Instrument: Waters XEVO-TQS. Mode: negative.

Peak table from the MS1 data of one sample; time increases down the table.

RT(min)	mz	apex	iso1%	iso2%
10.06	140.777	1.5e6	-	-
10.06	399.219	1.1e6	-	-
10.06	695.332	1.1e6	-	-
10.06	227.014	9.8e5	-	-
10.10	498.567	1.8e6	-	-
10.10	293.273	1.5e6	-	-
10.15	324.769	2.3e6	-	-
10.15	339.365	2.0e6	-	-
10.15	256.526	1.9e6	-	-
10.15	179.575	1.8e6	-	-
10.15	227.270	1.8e6	-	-
10.15	266.897	1.6e6	-	-
10.15	293.209	1.5e6	-	-
10.15	420.855	1.4e6	-	-
10.15	310.621	1.2e6	-	-
10.15	115.168	1.2e6	-	-
10.15	339.045	1.1e6	-	-
10.19	180.343	2.2e6	-	-
10.19	267.025	2.0e6	-	-
10.19	197.116	1.8e6	-	-
10.19	498.887	1.7e6	-	-
10.19	253.326	1.7e6	-	-
10.19	499.015	1.4e6	-	-
10.23	180.279	2.1e6	-	-
10.23	311.262	2.1e6	-	-
10.23	292.953	1.9e6	-	-
10.23	293.017	1.9e6	-	-
10.23	151.405	1.8e6	-	-
10.23	424.824	1.7e6	-	-
10.23	280.981	1.4e6	-	-
10.23	421.368	1.3e6	-	-
10.28	178.422	2.4e6	-	-
10.28	498.439	2.2e6	-	-
10.28	420.983	2.0e6	-	-
10.28	117.089	1.8e6	-	-
10.28	269.138	1.7e6	-	-
10.28	150.445	1.6e6	-	-
10.28	292.697	1.3e6	-	-
10.28	227.398	9.9e5	-	-
10.32	452.286	3.0e6	-	-
10.32	116.961	2.1e6	-	-
10.32	632.092	2.0e6	-	-
10.32	632.668	1.8e6	-	-
10.32	226.950	1.8e6	-	-
10.32	226.886	1.5e6	-	-
10.32	135.975	1.5e6	-	-
10.32	157.167	1.4e6	-	-
10.32	398.963	1.3e6	-	-
10.32	268.754	1.1e6	-	-
10.32	452.926	1.1e6	-	-
10.36	479.939	2.8e6	-	-
10.36	284.566	1.5e6	-	-
10.36	240.906	1.3e6	-	-
10.36	152.237	1.3e6	-	-
10.36	114.784	1.2e6	-	-
10.36	196.540	1.2e6	-	-
10.41	141.033	2.1e6	-	-
10.41	311.390	1.9e6	-	-
10.41	267.089	1.8e6	-	-
10.41	114.912	1.2e6	-	-
10.45	338.853	2.0e6	-	-
10.45	398.643	1.8e6	-	-
10.45	575.892	1.4e6	-	-
10.45	280.725	1.3e6	-	-
10.45	604.312	1.2e6	-	-
10.50	576.212	2.5e6	-	-
10.50	114.720	2.0e6	-	-
10.50	576.084	1.5e6	-	-
10.50	339.237	1.3e6	-	-
10.54	284.310	2.9e6	-	-
10.54	576.468	2.0e6	-	-
10.54	576.532	1.6e6	-	-
10.54	242.122	1.4e6	-	-
10.58	421.432	1.7e6	-	-
10.58	171.188	1.6e6	-	-
10.63	449.725	9.1e6	-	-
10.63	478.979	4.0e6	-	-
10.63	256.142	3.0e6	-	-
10.63	398.707	1.9e6	-	-
10.63	265.425	1.8e6	-	-
10.63	253.133	1.8e6	-	-
10.63	155.182	1.8e6	-	-
10.63	498.631	1.7e6	-	-
10.63	422.392	1.5e6	-	-
10.63	115.040	1.4e6	-	-
10.63	296.922	1.2e6	-	-
10.63	114.656	1.1e6	-	-
10.67	179.639	2.6e6	-	-
10.67	269.010	2.6e6	-	-
10.67	267.154	2.2e6	-	-
10.67	292.761	2.1e6	-	-
10.67	480.259	2.0e6	-	-
10.67	425.272	1.5e6	-	-
10.67	253.069	1.4e6	-	-
10.72	576.020	2.5e6	-	-
10.72	292.953	2.4e6	-	-
10.72	452.542	2.1e6	-	-
10.72	293.081	2.1e6	-	-
10.72	253.261	2.1e6	-	-
10.72	339.173	1.9e6	-	-
10.72	576.148	1.8e6	-	-
10.72	241.162	1.7e6	-	-
10.72	575.956	1.6e6	-	-
10.72	254.542	1.6e6	-	-
10.72	185.144	1.2e6	-	-
10.76	695.396	1.5e6	-	-
10.76	453.950	1.3e6	-	-
10.80	479.683	2.8e6	-	-
10.80	576.276	2.4e6	-	-
10.80	452.414	2.0e6	-	-
10.80	140.521	1.9e6	-	-
10.80	420.599	1.8e6	-	-
10.80	266.577	1.7e6	-	-
10.80	451.966	1.6e6	-	-
10.80	425.016	1.4e6	-	-
10.80	227.078	1.2e6	-	-
10.85	154.478	1.9e6	-	-
10.85	398.963	1.7e6	-	-
10.89	478.147	9.8e6	-	-
10.89	450.622	9.5e6	-	-
10.89	451.262	4.3e6	-	-
10.89	479.619	4.1e6	-	-
10.89	420.663	1.9e6	-	-
10.89	498.439	1.6e6	-	-
10.89	575.828	1.5e6	-	-
10.89	480.515	1.4e6	-	-
10.89	241.994	1.2e6	-	-
10.94	477.763	6.6e6	-	-
10.94	180.151	3.1e6	-	-
10.94	498.503	2.1e6	-	-
10.94	267.089	1.8e6	-	-
10.94	479.811	1.7e6	-	-
10.94	632.476	1.7e6	-	-
10.98	284.438	2.7e6	-	-
10.98	179.767	2.7e6	-	-
10.98	151.405	1.9e6	-	-
10.98	114.784	1.7e6	-	-
10.98	309.469	1.5e6	-	-
11.02	478.659	6.1e6	-	-
11.02	449.597	4.2e6	-	-
11.02	452.158	2.9e6	-	-
11.02	252.877	2.6e6	-	-
11.02	240.906	1.8e6	-	-
11.02	269.266	1.5e6	-	-
11.02	695.268	1.4e6	-	-
11.07	449.661	7.0e6	-	-
11.07	252.941	2.4e6	-	-
11.07	424.824	1.4e6	-	-
11.07	268.818	1.2e6	-	-
11.11	451.582	3.8e6	-	-
11.11	451.774	2.7e6	-	-
11.11	240.970	2.4e6	-	-
11.11	480.451	1.9e6	-	-
11.11	114.848	1.9e6	-	-
11.11	425.336	1.8e6	-	-
11.11	268.754	1.4e6	-	-
11.11	576.660	1.3e6	-	-
11.16	311.005	3.4e6	-	-
11.16	179.703	3.2e6	-	-
11.16	311.390	2.4e6	-	-
11.16	451.838	2.2e6	-	-
11.16	140.585	2.0e6	-	-
11.16	452.222	2.0e6	-	-
11.16	397.170	1.7e6	-	-
11.16	221.124	1.4e6	-	-
11.20	478.723	6.0e6	-	-
11.20	479.491	3.4e6	-	-
11.20	451.902	2.5e6	-	-
11.20	253.005	2.2e6	-	-
11.20	146.987	2.1e6	-	-
11.20	399.027	2.0e6	-	-
11.20	266.897	1.8e6	-	-
11.20	241.866	1.8e6	-	-
11.20	114.976	1.2e6	-	-
11.24	451.070	5.0e6	-	-
11.24	479.107	3.4e6	-	-
11.24	256.462	2.7e6	-	-
11.24	398.963	2.3e6	-	-
11.24	480.067	2.1e6	-	-
11.24	253.133	2.1e6	-	-
11.24	576.404	2.0e6	-	-
11.24	311.518	1.7e6	-	-
11.24	451.966	1.5e6	-	-
11.29	180.087	3.1e6	-	-
11.29	452.030	2.6e6	-	-
11.29	452.350	2.2e6	-	-
11.29	140.649	2.1e6	-	-
11.29	695.140	2.0e6	-	-
11.29	241.226	1.9e6	-	-
11.29	116.769	1.7e6	-	-
11.29	576.212	1.6e6	-	-
11.29	136.936	1.4e6	-	-
11.33	479.299	4.2e6	-	-
11.33	632.028	2.6e6	-	-
11.33	265.361	2.3e6	-	-
11.33	452.094	2.2e6	-	-
11.33	480.195	2.1e6	-	-
11.33	266.705	1.8e6	-	-
11.37	118.753	5.1e6	-	-
11.37	76.433	3.1e6	-	-
